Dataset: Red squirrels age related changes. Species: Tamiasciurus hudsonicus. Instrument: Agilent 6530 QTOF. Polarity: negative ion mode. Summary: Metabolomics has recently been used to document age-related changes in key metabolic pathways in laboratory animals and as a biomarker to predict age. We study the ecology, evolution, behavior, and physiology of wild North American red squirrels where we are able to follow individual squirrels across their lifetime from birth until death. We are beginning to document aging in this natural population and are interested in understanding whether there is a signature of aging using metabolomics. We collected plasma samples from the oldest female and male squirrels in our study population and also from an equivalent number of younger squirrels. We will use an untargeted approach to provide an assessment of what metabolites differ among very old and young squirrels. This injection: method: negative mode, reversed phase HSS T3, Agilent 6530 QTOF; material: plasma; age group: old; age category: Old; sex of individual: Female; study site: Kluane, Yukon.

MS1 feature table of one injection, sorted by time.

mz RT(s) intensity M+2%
548.297 1363 2.6e3 -
573.491 1363 2.3e3 -
309.205 1363 2.2e3 -
255.228 1363 1.6e3 -
414.173 1363 1.6e3 -
287.223 1363 1.3e3 -
389.148 1363 1.3e3 -
659.507 1363 3.7e3 -
299.259 1364 6.9e3 -
395.224 1364 5.1e3 -
476.188 1364 3.1e3 -
816.484 1364 1.7e3 -
869.550 1364 1.6e3 -
754.451 1364 7.2e3 -
943.637 1364 6.4e3 71
827.599 1364 5.7e3 -
734.427 1364 4.7e3 -
967.636 1364 3.0e3 -
756.461 1364 2.6e3 -
793.490 1364 1.7e3 -
956.673 1364 1.6e3 -
758.443 1364 1.5e3 -
843.520 1364 1.3e3 -
710.424 1365 7.1e3 39
649.519 1365 6.2e3 -
394.268 1365 5.5e3 -
429.300 1365 3.4e3 -
363.209 1365 3.3e3 -
668.407 1365 3.3e3 -
673.441 1365 3.1e3 -
403.159 1365 3.0e3 -
876.536 1365 2.0e3 -
691.410 1365 1.7e3 -
438.202 1365 1.7e3 -
859.520 1365 1.5e3 -
800.490 1365 1.4e3 -
788.490 1365 1.4e3 -
738.455 1365 1.3e3 -
455.330 1365 6.3e3 -
321.177 1365 4.2e3 -
341.207 1365 4.0e3 -
459.297 1365 3.5e3 -
368.250 1365 2.9e3 -
340.212 1365 2.8e3 -
361.193 1365 2.7e3 -
441.300 1365 2.3e3 -
988.675 1365 2.2e3 -
748.452 1365 2.2e3 -
660.394 1365 2.0e3 -
742.443 1365 1.8e3 -
609.463 1365 1.6e3 -
760.443 1365 1.6e3 -
771.486 1365 1.3e3 -
789.516 1365 1.3e3 -
608.454 1365 1.3e3 -
787.491 1365 1.2e3 -
116.928 1366 7.2e3 -
415.209 1366 7.1e3 -
828.605 1366 6.1e3 -
379.272 1366 5.3e3 -
466.168 1366 4.7e3 -
369.243 1366 4.2e3 -
884.677 1366 3.2e3 -
879.580 1366 2.7e3 -
724.437 1366 2.3e3 -
179.056 1366 2.3e3 -
990.685 1366 2.3e3 -
651.392 1366 2.1e3 -
640.405 1366 2.1e3 -
659.409 1366 2.0e3 -
762.468 1366 2.0e3 -
405.180 1366 2.0e3 -
851.543 1366 1.8e3 -
963.617 1366 1.7e3 -
725.578 1366 1.7e3 -
589.445 1366 1.5e3 -
976.678 1366 1.5e3 -
733.443 1366 1.4e3 -
628.522 1366 1.4e3 -
132.943 1366 1.3e3 -
384.260 1366 1.2e3 -
942.881 1366 1.2e3 -
700.405 1366 6.2e3 -
506.326 1366 4.8e3 -
443.315 1366 4.5e3 -
684.419 1366 3.0e3 -
584.352 1366 2.9e3 -
790.515 1366 2.8e3 -
658.390 1366 2.3e3 -
769.482 1366 1.9e3 -
676.406 1366 1.9e3 -
449.324 1366 1.9e3 -
672.422 1366 1.7e3 -
680.411 1366 1.7e3 -
768.468 1366 1.7e3 -
731.450 1366 1.5e3 -
767.484 1366 1.5e3 -
792.485 1366 1.5e3 -
467.350 1366 1.4e3 -
641.418 1366 1.3e3 -
855.532 1366 1.3e3 -
957.676 1366 1.3e3 -
409.188 1367 2.9e3 -
730.432 1367 2.6e3 -
716.438 1367 1.5e3 -
417.135 1367 1.4e3 -
694.430 1367 6.6e3 29
678.430 1367 3.4e3 -
491.349 1367 2.1e3 -
704.418 1367 1.9e3 -
427.164 1368 4.5e3 -
780.470 1368 2.3e3 -
778.488 1368 1.8e3 -
394.182 1368 1.7e3 -
682.404 1368 1.4e3 -
428.173 1368 1.3e3 -
906.545 1368 4.7e3 -
572.350 1368 3.3e3 -
867.546 1368 2.2e3 -
429.163 1368 2.0e3 -
699.451 1368 1.5e3 -
267.233 1369 7.3e3 -
829.654 1369 6.0e3 49
898.547 1369 4.5e3 -
408.162 1369 3.4e3 -
880.539 1369 2.7e3 -
710.445 1369 2.5e3 -
839.684 1369 2.4e3 -
941.545 1369 2.4e3 -
674.417 1369 2.3e3 -
750.456 1369 1.7e3 -
580.362 1369 1.6e3 -
335.222 1369 1.5e3 -
725.473 1369 1.3e3 -
984.554 1369 1.2e3 -
708.433 1369 4.1e3 -
935.571 1369 4.1e3 -
421.329 1369 2.6e3 -
889.549 1369 2.6e3 -
726.457 1369 2.5e3 -
903.549 1369 2.4e3 -
901.562 1369 2.3e3 -
730.442 1369 2.3e3 -
879.566 1369 1.8e3 -
452.345 1369 1.7e3 -
636.377 1369 1.7e3 -
776.475 1369 1.3e3 -
962.557 1369 1.3e3 -
622.408 1369 1.3e3 -
959.553 1369 1.3e3 -
760.453 1369 1.3e3 -
440.187 1369 1.2e3 -
932.552 1370 6.9e3 -
696.414 1370 4.8e3 -
740.472 1370 4.7e3 -
863.547 1370 4.4e3 -
904.554 1370 4.3e3 -
552.367 1370 3.4e3 -
948.552 1370 3.1e3 -
693.450 1370 3.0e3 -
860.524 1370 2.7e3 -
720.439 1370 2.3e3 -
709.458 1370 2.1e3 -
909.548 1370 2.0e3 -
912.542 1370 2.0e3 -
944.562 1370 1.6e3 -
781.488 1370 1.6e3 -
967.563 1370 1.6e3 -
960.559 1370 1.5e3 -
782.483 1370 1.5e3 -
974.556 1370 1.4e3 80
707.458 1370 1.3e3 -
716.451 1370 1.3e3 -
783.489 1370 1.3e3 -
757.469 1370 1.3e3 -
467.319 1370 4.8e3 -
922.549 1370 4.2e3 -
910.560 1370 3.9e3 -
882.552 1370 3.8e3 -
940.539 1370 3.6e3 -
914.538 1370 3.4e3 -
942.551 1370 3.2e3 -
650.385 1370 3.2e3 -
834.527 1370 1.8e3 -
925.558 1370 1.8e3 -
842.515 1370 1.7e3 -
586.262 1370 1.6e3 -
956.545 1370 1.4e3 -
129.936 1370 1.4e3 -
415.324 1370 1.4e3 -
934.566 1371 7.4e3 -
299.259 1371 4.7e3 -
936.575 1371 4.7e3 -
508.273 1371 3.0e3 -
574.342 1371 2.9e3 -
494.330 1371 2.3e3 -
794.492 1371 2.1e3 -
786.480 1371 2.0e3 -
928.557 1371 1.5e3 -
964.551 1371 1.5e3 -
818.504 1371 1.5e3 -
871.529 1371 1.5e3 -
758.465 1371 1.4e3 -
869.525 1371 1.3e3 -
800.476 1371 1.3e3 -
837.507 1371 1.3e3 -
866.563 1371 5.1e3 -
864.534 1371 4.6e3 -
920.571 1371 3.8e3 -
958.547 1371 2.1e3 -
746.466 1371 2.1e3 -
808.494 1371 1.9e3 -
838.508 1371 1.8e3 -
662.418 1371 1.8e3 -
833.528 1371 1.7e3 -
796.500 1371 1.3e3 -
844.508 1372 3.9e3 -
283.263 1372 1.9e3 -
802.496 1372 1.8e3 -
756.457 1372 1.7e3 -
754.488 1372 6.0e3 -
511.364 1372 4.2e3 -
745.470 1372 2.3e3 -
770.478 1372 1.9e3 -
757.482 1372 1.8e3 -
798.501 1372 1.7e3 -
670.422 1372 1.4e3 -
630.392 1372 1.2e3 -
554.384 1373 6.9e3 -
495.369 1373 6.9e3 -
848.650 1373 6.5e3 29
637.522 1373 6.2e3 -
613.400 1373 5.8e3 -
525.380 1373 4.3e3 -
663.417 1373 4.1e3 -
531.347 1373 3.3e3 -
633.483 1373 3.1e3 -
385.191 1373 2.5e3 -
702.435 1373 2.4e3 -
418.160 1373 2.2e3 -
784.480 1373 2.2e3 -
684.441 1373 2.1e3 -
786.487 1373 1.9e3 -
541.372 1373 1.8e3 -
423.345 1373 1.8e3 -
738.460 1373 1.7e3 -
788.498 1373 1.6e3 -
409.326 1373 1.5e3 -
642.412 1373 1.5e3 -
526.379 1373 1.4e3 -
384.254 1373 1.3e3 -
759.470 1373 1.3e3 -
544.354 1373 1.3e3 -
964.714 1373 1.3e3 -
686.434 1373 1.3e3 -
873.641 1373 7.4e3 -
644.409 1373 7.2e3 -
652.409 1373 6.7e3 25
341.304 1373 6.4e3 -
374.132 1373 6.0e3 -
785.628 1373 5.8e3 -
291.209 1373 5.6e3 -
391.208 1373 5.3e3 -
735.614 1373 5.2e3 -
365.226 1373 5.2e3 -
419.351 1373 5.1e3 -
596.401 1373 4.7e3 -
442.168 1373 4.4e3 -
722.448 1373 3.9e3 -
809.621 1373 3.7e3 -
382.262 1373 3.6e3 -
363.207 1373 3.1e3 -
811.671 1373 2.7e3 -
669.420 1373 2.5e3 -
624.434 1373 2.1e3 -
636.423 1373 2.1e3 -
668.416 1373 2.1e3 -
478.204 1373 2.1e3 -
376.132 1373 2.0e3 -
924.659 1373 2.0e3 -
375.141 1373 1.9e3 -
701.590 1373 1.8e3 -
534.331 1373 1.6e3 -
477.355 1373 1.5e3 -
805.656 1373 1.4e3 -
485.310 1373 1.4e3 -
610.399 1373 1.4e3 -
841.534 1373 1.3e3 -
611.412 1373 1.3e3 -
739.467 1373 1.3e3 -
676.434 1373 1.3e3 -
728.454 1373 1.2e3 -
712.442 1374 4.8e3 -
435.341 1374 3.9e3 -
865.544 1374 2.5e3 -
675.526 1374 2.3e3 -
736.451 1374 2.3e3 -
155.071 1374 2.2e3 -
701.468 1374 1.9e3 -
665.426 1374 1.6e3 -
726.432 1374 1.5e3 -
800.487 1374 1.3e3 -
437.327 1374 3.7e3 -
615.399 1374 3.3e3 -
614.402 1374 2.7e3 -
736.444 1374 2.3e3 -
921.732 1374 1.8e3 -
370.183 1374 1.6e3 -
773.498 1374 1.4e3 -
607.390 1375 6.6e3 -
828.507 1375 4.1e3 -
293.247 1375 3.2e3 -
573.173 1375 1.5e3 -
870.555 1375 7.0e3 -
898.552 1375 6.2e3 -
403.164 1375 4.4e3 -
921.586 1375 3.2e3 -
407.316 1375 3.1e3 -
711.501 1375 2.8e3 -
883.568 1375 2.2e3 -
964.573 1375 2.0e3 105
938.568 1375 1.9e3 -
811.499 1375 1.8e3 -
809.524 1375 1.3e3 -
792.537 1376 6.5e3 -
948.573 1376 4.9e3 -
744.450 1376 4.7e3 -
734.456 1376 3.8e3 -
384.165 1376 3.3e3 -
914.545 1376 2.8e3 -
942.554 1376 2.5e3 -
926.552 1376 2.4e3 -
953.556 1376 1.8e3 -
941.546 1376 1.7e3 -
735.472 1376 1.6e3 -
820.524 1376 1.5e3 -
907.562 1376 1.4e3 -
946.566 1376 1.3e3 -
895.572 1377 2.6e3 -
609.466 1377 1.8e3 -
786.502 1377 1.6e3 -
722.458 1377 1.6e3 -
305.180 1377 4.0e3 -
613.520 1377 3.7e3 -
337.152 1377 2.3e3 -
721.462 1377 1.8e3 -
710.467 1377 1.8e3 -
723.469 1377 1.6e3 -
391.463 1377 1.4e3 -
485.212 1377 1.3e3 -
417.223 1378 6.7e3 -
889.721 1378 5.6e3 26
468.183 1378 5.6e3 -
843.634 1378 4.8e3 29
402.146 1378 4.7e3 -
605.377 1378 4.5e3 -
401.156 1378 4.1e3 -
461.315 1378 3.6e3 -
444.175 1378 3.3e3 -
748.464 1378 3.2e3 49
319.158 1378 3.0e3 -
951.689 1378 2.9e3 -
662.429 1378 2.7e3 -
940.682 1378 2.6e3 -
715.452 1378 2.5e3 -
355.267 1378 2.5e3 -
471.347 1378 2.5e3 -
644.434 1378 2.3e3 -
447.349 1378 2.3e3 -
676.463 1378 2.3e3 -
694.445 1378 2.1e3 -
407.195 1378 2.1e3 -
411.345 1378 2.0e3 -
680.436 1378 2.0e3 72
458.157 1378 2.0e3 -
677.466 1378 1.8e3 -
593.470 1378 1.8e3 -
969.673 1378 1.7e3 -
669.432 1378 1.7e3 -
426.175 1378 1.6e3 -
643.446 1378 1.6e3 -
128.950 1378 1.6e3 -
657.402 1378 1.6e3 -
132.942 1378 1.5e3 -
804.518 1378 1.4e3 -
784.490 1378 1.3e3 -
452.209 1378 1.2e3 -
393.289 1378 5.1e3 -
905.674 1378 4.9e3 -
473.363 1378 4.0e3 -
994.726 1378 3.9e3 35
790.518 1378 3.6e3 -
883.702 1378 3.3e3 -
758.467 1378 2.9e3 -
591.459 1378 2.4e3 -
589.444 1378 2.4e3 -
663.430 1378 2.2e3 -
417.333 1378 1.9e3 -
806.526 1378 1.7e3 -
379.178 1378 1.6e3 -
